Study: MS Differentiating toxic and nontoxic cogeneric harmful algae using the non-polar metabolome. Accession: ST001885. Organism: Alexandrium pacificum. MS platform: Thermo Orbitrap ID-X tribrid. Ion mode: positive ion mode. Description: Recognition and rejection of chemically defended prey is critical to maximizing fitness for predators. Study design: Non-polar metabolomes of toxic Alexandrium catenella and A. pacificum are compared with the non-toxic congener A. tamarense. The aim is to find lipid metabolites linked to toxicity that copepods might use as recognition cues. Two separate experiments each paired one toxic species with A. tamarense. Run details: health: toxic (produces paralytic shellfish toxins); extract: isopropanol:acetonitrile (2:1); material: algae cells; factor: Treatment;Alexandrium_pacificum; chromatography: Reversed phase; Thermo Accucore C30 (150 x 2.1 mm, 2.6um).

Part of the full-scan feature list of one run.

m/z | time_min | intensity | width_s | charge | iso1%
1000.869 | 7.97 | 1.4e6 | 3 | 1 | 56
891.886 | 7.97 | 1.1e6 | 3 | 1 | 70
1038.885 | 7.97 | 1.1e6 | 6 | 1 | 54
865.870 | 7.97 | 1.1e6 | 3 | 1 | 57
1014.885 | 7.97 | 1.0e6 | 3 | 1 | 69
1098.848 | 7.97 | 8.2e5 | 4 | 1 | 77
1062.869 | 7.97 | 6.0e5 | 3 | - | -
1536.098 | 7.97 | 5.5e5 | 4 | 1 | 80
993.713 | 7.97 | 5.4e5 | 2 | - | -
1002.849 | 7.97 | 5.2e5 | 3 | - | -
1823.506 | 7.98 | 2.2e6 | 3 | 1 | 139
899.789 | 7.98 | 2.1e6 | 4 | - | -
1030.880 | 7.98 | 1.8e6 | 4 | 1 | 63
1040.864 | 7.98 | 1.7e6 | 4 | 1 | 75
932.770 | 7.98 | 1.5e6 | 4 | 1 | 71
951.741 | 7.98 | 1.5e6 | 4 | 1 | 50
854.760 | 7.98 | 1.2e6 | 4 | 1 | 49
766.650 | 7.98 | 1.0e6 | 5 | 1 | 53
1113.888 | 7.98 | 9.9e5 | 7 | - | -
1850.525 | 7.98 | 9.4e5 | 3 | 1 | 51
1778.445 | 7.98 | 7.4e5 | 6 | 1 | 101
1828.462 | 7.98 | 7.0e5 | 4 | 1 | 120
962.817 | 7.98 | 5.8e5 | 3 | 1 | 82
975.821 | 7.99 | 6.8e5 | 3 | - | -
807.727 | 7.99 | 6.3e5 | 6 | - | -
941.699 | 7.99 | 5.8e5 | 4 | 1 | 89
492.405 | 8.00 | 2.1e6 | 8 | 1 | 40
479.392 | 8.00 | 1.4e6 | 13 | - | -
975.741 | 8.00 | 1.2e6 | 5 | 1 | 63
1054.880 | 8.00 | 9.7e5 | 4 | - | -
1874.526 | 8.00 | 7.7e5 | 4 | - | -
1186.901 | 8.01 | 2.3e6 | 7 | 1 | 76
1778.233 | 8.01 | 8.2e5 | 3 | 1 | 131
1167.856 | 8.01 | 6.5e5 | 7 | - | -
1775.497 | 8.02 | 1.9e6 | 8 | - | -
858.755 | 8.02 | 1.1e6 | 2 | - | -
902.760 | 8.02 | 1.0e6 | 3 | 1 | 62
1383.032 | 8.02 | 8.6e5 | 4 | 1 | 71
1143.856 | 8.02 | 7.1e5 | 4 | 1 | 77
1614.192 | 8.02 | 5.1e5 | 3 | 1 | 93
1138.901 | 8.03 | 2.9e6 | 10 | 1 | 80
1728.430 | 8.03 | 1.1e6 | 3 | 1 | 101
1750.490 | 8.03 | 7.7e5 | 5 | - | -
1754.441 | 8.03 | 5.6e5 | 5 | - | -
1409.048 | 8.03 | 5.5e5 | 3 | 1 | 107
966.848 | 8.04 | 2.3e6 | 3 | 1 | 78
980.864 | 8.04 | 1.3e6 | 3 | 1 | 81
806.724 | 8.04 | 1.1e6 | 7 | - | -
901.726 | 8.04 | 1.1e6 | 3 | - | -
1702.415 | 8.04 | 1.0e6 | 4 | 1 | 121
900.802 | 8.04 | 7.1e5 | 4 | 1 | 84
1193.872 | 8.04 | 6.4e5 | 7 | 1 | 87
1600.177 | 8.05 | 3.3e6 | 5 | 1 | 108
1697.460 | 8.05 | 3.0e6 | 3 | 1 | 118
1723.474 | 8.05 | 2.7e6 | 4 | 1 | 93
1501.128 | 8.05 | 1.5e6 | 5 | 1 | 58
934.786 | 8.05 | 7.1e5 | 6 | - | -
935.790 | 8.05 | 6.8e5 | 3 | - | -
972.802 | 8.06 | 3.2e6 | 4 | 1 | 69
1748.479 | 8.06 | 1.9e6 | 4 | 1 | 75
1671.445 | 8.06 | 1.9e6 | 6 | 1 | 92
1166.924 | 8.06 | 1.1e6 | 9 | - | -
1809.528 | 8.06 | 9.7e5 | 3 | 1 | 154
1776.502 | 8.06 | 7.6e5 | 8 | - | -
1753.434 | 8.06 | 7.5e5 | 4 | - | -
1220.959 | 8.06 | 6.3e5 | 3 | 1 | 60
1759.512 | 8.06 | 5.9e5 | 3 | 1 | 103
922.844 | 8.06 | 5.9e5 | 5 | 1 | 54
1801.513 | 8.06 | 5.8e5 | 3 | - | -
1751.495 | 8.06 | 5.3e5 | 2 | - | -
964.833 | 8.07 | 3.2e6 | 4 | 1 | 72
976.869 | 8.07 | 2.9e6 | 4 | 1 | 65
978.849 | 8.07 | 2.6e6 | 4 | 1 | 70
858.755 | 8.07 | 1.8e6 | 5 | 1 | 82
990.885 | 8.07 | 1.6e6 | 4 | 1 | 68
821.742 | 8.07 | 1.5e6 | 2 | - | -
1647.444 | 8.07 | 1.5e6 | 4 | 1 | 103
873.774 | 8.07 | 9.5e5 | 2 | - | -
911.747 | 8.07 | 8.0e5 | 3 | 1 | 66
1783.512 | 8.07 | 7.7e5 | 3 | 1 | 126
934.822 | 8.07 | 7.6e5 | 3 | 1 | 55
1676.400 | 8.07 | 5.3e5 | 4 | 1 | 151
1040.901 | 8.07 | 2.8e6 | 4 | 1 | 76
852.765 | 8.07 | 2.2e6 | 4 | 1 | 68
961.762 | 8.07 | 2.0e6 | 4 | 1 | 79
1500.124 | 8.07 | 1.6e6 | 6 | - | -
984.838 | 8.07 | 1.5e6 | 4 | 1 | 63
900.713 | 8.07 | 1.3e6 | 3 | - | -
826.750 | 8.07 | 7.8e5 | 4 | 1 | 64
1626.384 | 8.07 | 7.0e5 | 3 | 1 | 88
1205.851 | 8.07 | 5.7e5 | 4 | 1 | 88
984.822 | 8.07 | 5.5e5 | 4 | - | -
1191.927 | 8.07 | 5.3e5 | 6 | - | -
908.770 | 8.08 | 4.2e6 | 6 | 1 | 59
832.739 | 8.08 | 3.5e6 | 5 | 1 | 59
1621.429 | 8.08 | 2.2e6 | 3 | 1 | 72
1164.916 | 8.08 | 2.1e6 | 13 | 1 | 94
1733.496 | 8.08 | 1.4e6 | 4 | 1 | 137
949.795 | 8.08 | 1.3e6 | 4 | - | -
707.634 | 8.08 | 1.2e6 | 4 | 1 | 39
808.754 | 8.08 | 1.1e6 | 4 | - | -
850.786 | 8.08 | 1.0e6 | 4 | 1 | 60
1673.454 | 8.08 | 1.0e6 | 7 | - | -
1684.484 | 8.08 | 8.5e5 | 3 | 1 | 39
1720.467 | 8.08 | 5.8e5 | 3 | 1 | 169
1683.481 | 8.08 | 5.1e5 | 4 | - | -
1189.920 | 8.09 | 3.9e6 | 9 | - | -
1571.413 | 8.09 | 3.6e6 | 3 | 1 | 105
1576.369 | 8.09 | 1.1e6 | 4 | 1 | 111
495.441 | 8.09 | 7.2e5 | 4 | - | -
1595.413 | 8.09 | 7.1e5 | 3 | 1 | 90
1545.398 | 8.10 | 3.9e6 | 3 | 1 | 104
797.733 | 8.10 | 3.7e6 | 4 | 1 | 20
822.755 | 8.10 | 3.4e6 | 4 | 1 | 66
773.663 | 8.10 | 3.1e6 | 3 | 1 | 59
1519.382 | 8.10 | 1.4e6 | 3 | 1 | 106
1550.353 | 8.10 | 1.3e6 | 3 | 1 | 118
549.488 | 8.10 | 7.9e5 | 4 | 1 | 52
523.472 | 8.10 | 6.9e5 | 5 | - | -
1707.481 | 8.10 | 6.0e5 | 3 | 1 | 153
724.661 | 8.10 | 5.9e5 | 3 | 1 | 68
993.867 | 8.11 | 6.9e5 | 2 | - | -
809.758 | 8.11 | 6.0e5 | 4 | 1 | 47
1482.272 | 8.13 | 1.4e6 | 3 | 1 | 112
1456.257 | 8.13 | 1.2e6 | 2 | 1 | 79
1674.461 | 8.13 | 8.6e5 | 7 | - | -
1597.426 | 8.13 | 7.7e5 | 5 | 1 | 104
1087.873 | 8.13 | 6.2e5 | 15 | - | -
966.848 | 8.14 | 3.7e6 | 5 | 1 | 67
1451.302 | 8.14 | 3.7e6 | 3 | 1 | 103
1477.317 | 8.14 | 3.4e6 | 3 | 1 | 136
854.760 | 8.14 | 3.3e6 | 4 | 1 | 62
878.781 | 8.14 | 6.1e5 | 4 | - | -
924.803 | 8.14 | 5.5e5 | 3 | - | -
980.864 | 8.15 | 2.7e6 | 4 | 1 | 67
1391.184 | 8.15 | 1.4e6 | 4 | 1 | 18
1024.833 | 8.15 | 1.3e6 | 4 | 1 | 64
928.776 | 8.15 | 8.7e5 | 4 | - | -
1529.348 | 8.16 | 3.5e6 | 4 | 1 | 108
1579.364 | 8.16 | 3.5e6 | 4 | 1 | 103
727.638 | 8.16 | 3.4e6 | 4 | 1 | 49
849.764 | 8.16 | 2.2e6 | 4 | - | -
726.643 | 8.16 | 1.7e6 | 4 | 1 | 37
741.654 | 8.16 | 1.6e6 | 4 | 1 | 58
944.770 | 8.16 | 1.3e6 | 4 | 1 | 64
1584.319 | 8.16 | 9.6e5 | 5 | 1 | 118
721.557 | 8.16 | 8.5e5 | 5 | 1 | 36
880.776 | 8.16 | 5.4e5 | 5 | - | -
904.833 | 8.17 | 4.2e6 | 6 | 1 | 57
1508.288 | 8.17 | 2.2e6 | 4 | 1 | 91
742.674 | 8.17 | 1.8e6 | 4 | 1 | 40
1090.904 | 8.17 | 1.7e6 | 4 | 1 | 64
1192.939 | 8.17 | 1.4e6 | 8 | - | -
1068.895 | 8.17 | 1.3e6 | 4 | 1 | 70
173.449 | 8.17 | 1.3e6 | 3 | - | -
1534.304 | 8.17 | 9.7e5 | 6 | 1 | 86
1624.447 | 8.17 | 9.7e5 | 5 | - | -
1731.426 | 8.17 | 8.1e5 | 4 | 1 | 130
849.774 | 8.17 | 7.9e5 | 6 | - | -
1082.911 | 8.17 | 7.5e5 | 4 | 1 | 81
714.643 | 8.17 | 6.9e5 | 5 | - | -
827.701 | 8.17 | 6.3e5 | 3 | - | -
708.581 | 8.17 | 5.9e5 | 6 | - | -
413.308 | 8.17 | 5.8e5 | 3 | - | -
715.646 | 8.17 | 5.6e5 | 3 | - | -
1003.772 | 8.17 | 5.5e5 | 6 | - | -
1553.348 | 8.18 | 2.0e6 | 4 | 1 | 104
1118.911 | 8.18 | 1.6e6 | 5 | 1 | 69
1053.788 | 8.18 | 1.4e6 | 4 | 1 | 65
1132.927 | 8.18 | 1.1e6 | 5 | 1 | 83
1559.307 | 8.18 | 7.3e5 | 3 | - | -
1681.410 | 8.18 | 6.8e5 | 3 | 1 | 116
1469.048 | 8.18 | 6.0e5 | 5 | 1 | 109
934.786 | 8.18 | 7.6e5 | 7 | 1 | 79
932.806 | 8.18 | 7.0e5 | 4 | 1 | 85
730.655 | 8.18 | 5.5e5 | 7 | - | -
982.822 | 8.19 | 2.7e6 | 4 | 1 | 65
825.694 | 8.19 | 2.1e6 | 7 | 1 | 54
894.812 | 8.19 | 1.0e6 | 4 | 1 | 55
1004.776 | 8.19 | 5.4e5 | 4 | - | -
1190.932 | 8.20 | 3.6e6 | 8 | 1 | 81
1202.911 | 8.20 | 1.7e6 | 4 | 1 | 91
1064.885 | 8.20 | 6.7e5 | 7 | 1 | 99
958.822 | 8.21 | 3.2e6 | 4 | 1 | 79
1214.932 | 8.21 | 2.3e6 | 8 | 1 | 82
1556.367 | 8.21 | 1.4e6 | 3 | 1 | 68
884.770 | 8.21 | 9.9e5 | 5 | 1 | 55
1142.924 | 8.21 | 8.0e5 | 12 | - | -
816.744 | 8.21 | 6.7e5 | 3 | - | -
1561.322 | 8.22 | 9.2e5 | 4 | 1 | 45
802.729 | 8.22 | 6.6e5 | 3 | - | -
493.408 | 8.22 | 5.5e5 | 3 | - | -
954.791 | 8.23 | 3.7e6 | 4 | 1 | 61
899.790 | 8.23 | 2.5e6 | 3 | - | -
1089.889 | 8.23 | 1.9e6 | 9 | 1 | 28
904.776 | 8.23 | 1.2e6 | 4 | 1 | 83
1615.196 | 8.23 | 7.2e5 | 6 | - | -
1732.456 | 8.23 | 7.0e5 | 8 | - | -
1241.951 | 8.23 | 6.6e5 | 13 | - | -
1605.379 | 8.23 | 6.6e5 | 5 | 1 | 114
